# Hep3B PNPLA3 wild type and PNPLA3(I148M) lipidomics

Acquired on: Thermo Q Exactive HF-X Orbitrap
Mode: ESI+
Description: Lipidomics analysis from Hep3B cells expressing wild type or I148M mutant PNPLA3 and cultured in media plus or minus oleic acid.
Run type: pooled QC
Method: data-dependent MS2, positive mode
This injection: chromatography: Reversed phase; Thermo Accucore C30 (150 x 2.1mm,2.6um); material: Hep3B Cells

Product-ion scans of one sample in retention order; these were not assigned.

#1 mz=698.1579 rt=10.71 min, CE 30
mz = 302.791; 145.970; 373.234; 136.974; 109.149; 393.164
Relative = 999; 271; 264; 259; 239; 207

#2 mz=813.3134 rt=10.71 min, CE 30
mz = 302.801; 114.128; 701.922; 130.159; 184.073; 481.402; 467.239; 629.540; 631.689; 635.122; 121.101; 528.688; 471.766; 449.314
Relative = 999; 885; 651; 648; 645; 456; 441; 430; 426; 409; 393; 389; 385; 372

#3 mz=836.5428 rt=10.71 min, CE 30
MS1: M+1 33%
mz = 184.073; 214.869; 214.857; 302.789; 225.943; 349.789; 599.377; 494.797; 502.849; 494.753; 457.192; 95.086; 105.061
Relative = 999; 771; 685; 481; 406; 406; 370; 364; 354; 353; 345; 341; 327

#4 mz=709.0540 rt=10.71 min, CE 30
mz = 184.073; 185.077; 186.077; 86.097; 302.799
Relative = 999; 290; 146; 47; 35

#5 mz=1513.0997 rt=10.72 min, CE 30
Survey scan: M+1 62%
mz = 184.073; 185.077; 302.786
Relative = 999; 84; 57

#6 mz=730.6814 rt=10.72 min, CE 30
mz = 184.073; 386.341; 384.325; 86.097
Relative = 999; 103; 55; 42

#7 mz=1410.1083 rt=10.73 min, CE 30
mz = 184.073; 185.077; 302.790
Relative = 999; 88; 53

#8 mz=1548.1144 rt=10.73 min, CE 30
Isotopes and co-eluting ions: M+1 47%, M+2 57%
mz = 184.073; 302.799; 720.535; 185.076; 1074.689; 697.663; 542.488; 356.646; 719.389; 1074.542; 786.537; 1327.183; 480.013; 958.028; 788.180; 148.516; 228.732; 267.890
Relative = 999; 304; 103; 63; 60; 57; 52; 51; 48; 48; 47; 45; 43; 43; 43; 41; 41; 40

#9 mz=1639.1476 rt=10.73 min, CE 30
mz = 184.073; 185.077; 302.800; 125.000
Relative = 999; 53; 31; 31

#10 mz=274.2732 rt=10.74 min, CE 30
mz = 274.273; 182.171; 57.963; 253.066; 99.855
Relative = 999; 33; 26; 26; 25

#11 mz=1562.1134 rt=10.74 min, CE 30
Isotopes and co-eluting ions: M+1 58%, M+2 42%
mz = 184.073; 302.794; 125.000
Relative = 999; 48; 30

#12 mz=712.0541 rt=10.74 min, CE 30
mz = 302.798; 302.778; 440.308; 417.488; 303.276; 184.073; 208.068; 52.931; 382.276; 143.915; 58.937; 202.982
Relative = 999; 579; 346; 325; 321; 302; 291; 290; 285; 277; 269; 259
